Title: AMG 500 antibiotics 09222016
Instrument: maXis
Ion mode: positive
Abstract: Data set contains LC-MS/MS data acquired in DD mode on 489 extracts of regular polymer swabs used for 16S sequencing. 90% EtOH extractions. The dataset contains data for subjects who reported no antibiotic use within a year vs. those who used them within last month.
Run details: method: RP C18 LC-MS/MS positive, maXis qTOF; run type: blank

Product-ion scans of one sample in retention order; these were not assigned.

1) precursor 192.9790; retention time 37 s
102.9474   89, 115.9555   110, 118.9394   195, 130.0223   102, 130.8803   126, 133.9713   142, 134.9756   179, 145.9761   69, 148.9848   203, 149.9941   134, 154.9606   106, 157.9774   110, 160.0088   57, 164.9832   1000, 178.9626   301, 179.9692   49, 182.9850   110

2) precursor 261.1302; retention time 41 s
84.9655   91, 88.0452   111, 151.0062   81, 151.9729   104, 158.9167   50, 164.9854   94, 167.0240   144, 177.9832   107, 190.9274   107, 202.9226   40, 237.9062   57, 244.9897   64, 256.8739   104, 261.1284   1000

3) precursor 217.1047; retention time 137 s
167.0182   93, 179.1176   111, 192.9561   59, 193.0130   91, 193.9717   66, 195.0130   47, 205.0144   98, 215.1292   74, 217.1043   1000

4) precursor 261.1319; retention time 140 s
97.1064   600, 112.0274   943, 149.0020   657, 166.9512   886, 179.9839   1000, 184.9903   915, 218.9759   543, 236.8897   715, 237.9447   1000, 244.9256   972, 255.9223   800

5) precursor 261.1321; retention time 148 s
163.1082   88, 164.9869   85, 169.0169   74, 178.9592   91, 186.9878   108, 201.1280   85, 204.9890   74, 217.9849   68, 218.8142   48, 232.9978   99, 261.1344   1000

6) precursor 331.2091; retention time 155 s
106.0652   83, 109.1033   46, 126.9920   74, 161.0051   56, 164.9843   66, 171.1378   68, 173.0051   42, 227.2038   124, 236.9938   54, 256.9222   39, 265.2518   51, 275.1581   91, 276.0740   37, 284.8258   52, 286.8860   44, 298.8534   59, 307.0080   51, 319.9162   59, 326.8208   49, 329.1599   124, 329.2051   78, 331.2087   1000

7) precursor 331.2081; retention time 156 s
130.0886   108, 151.9933   125, 153.9811   49, 167.0194   115, 174.9736   139, 189.8596   73, 198.0645   122, 226.8911   91, 227.0712   73, 263.8949   94, 280.9434   101, 284.1904   150, 329.1902   94, 331.2085   1000

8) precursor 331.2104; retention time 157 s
81.0693   114, 84.9586   114, 125.0231   135, 126.0269   159, 160.0746   117, 182.1026   117, 207.1351   107, 227.1956   83, 289.0436   162, 329.2197   83, 331.2084   1000

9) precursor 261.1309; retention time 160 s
131.0013   175, 149.0123   214, 166.9789   242, 186.9314   63, 193.0305   109, 204.9925   81, 208.9052   46, 223.0559   158, 259.1131   256, 261.1310   1000

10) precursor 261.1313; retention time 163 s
84.0848   108, 149.0139   112, 150.1118   49, 150.1432   28, 150.8649   59, 150.8945   37, 166.9795   57, 177.9476   71, 186.9808   87, 194.0764   51, 201.1115   97, 223.0428   69, 235.0016   47, 235.1344   49, 259.1107   95, 261.1306   1000

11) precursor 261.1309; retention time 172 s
115.0448   105, 171.0004   91, 185.9990   67, 223.0486   73, 226.9731   67, 228.1497   73, 230.9508   47, 233.7810   31, 244.1711   89, 261.1332   1000

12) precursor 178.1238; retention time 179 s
91.0544   175, 119.0479   355, 134.9810   66, 149.0114   276, 167.0317   281, 169.8056   48, 178.1241   1000

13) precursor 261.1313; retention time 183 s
127.0527   513, 164.9172   718, 167.0240   820, 185.9977   1000, 218.0861   923

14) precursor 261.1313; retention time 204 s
149.0109   118, 236.9464   136, 253.1912   144, 257.9883   107, 258.7830   44, 261.1309   1000

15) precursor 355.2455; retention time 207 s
95.0887   64, 133.0866   103, 152.0558   142, 156.8906   96, 242.1355   146, 253.9838   171, 353.2339   64, 355.2413   1000

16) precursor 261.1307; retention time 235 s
167.9722   54, 223.0044   98, 239.8853   82, 259.1166   107, 261.1287   1000

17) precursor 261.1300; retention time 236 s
157.0051   116, 190.9478   77, 210.0422   36, 224.0454   68, 261.1309   1000

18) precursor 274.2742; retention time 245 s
102.0914   133, 106.0854   137, 125.1331   178, 131.0012   119, 168.0693   111, 274.2782   1000

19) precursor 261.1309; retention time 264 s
113.0602   105, 163.9094   108, 187.9216   108, 203.8870   112, 229.1419   64, 244.1667   51, 261.1323   1000

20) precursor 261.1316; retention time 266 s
136.9290   77, 149.1101   89, 150.0127   74, 200.1313   115, 202.2269   47, 203.0659   77, 210.9320   130, 225.8914   89, 259.1125   92, 259.2476   89, 261.1318   1000

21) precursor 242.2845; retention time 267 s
75.0871   116, 85.1039   215, 86.1052   79, 242.2864   1000

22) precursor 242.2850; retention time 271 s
85.1020   138, 149.1343   83, 242.2860   1000

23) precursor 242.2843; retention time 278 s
85.1025   82, 95.0871   75, 101.0606   82, 107.0775   80, 113.1304   42, 135.0850   82, 184.0759   59, 226.8929   89, 242.2825   1000

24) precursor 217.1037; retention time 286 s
216.0857   113, 216.1456   159, 217.0681   86, 217.1036   1000

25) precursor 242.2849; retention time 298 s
81.0735   733, 85.0998   1000, 197.1829   466

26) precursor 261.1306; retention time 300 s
236.8754   82, 259.1105   88, 261.1294   1000

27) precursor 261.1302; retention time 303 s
123.0255   76, 137.1317   140, 238.2283   122, 261.1309   1000

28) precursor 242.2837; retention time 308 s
141.1274   68, 242.2864   1000

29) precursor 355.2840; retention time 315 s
82.9441   760, 135.0796   480, 135.1151   640, 184.0683   580, 229.1899   560, 243.1375   460, 297.1306   460, 330.8260   520, 331.2937   840, 353.1982   600, 353.2687   1000

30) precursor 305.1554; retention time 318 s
116.9913   139, 145.0515   125, 199.1553   143, 226.0800   151, 303.1377   602, 305.1598   1000
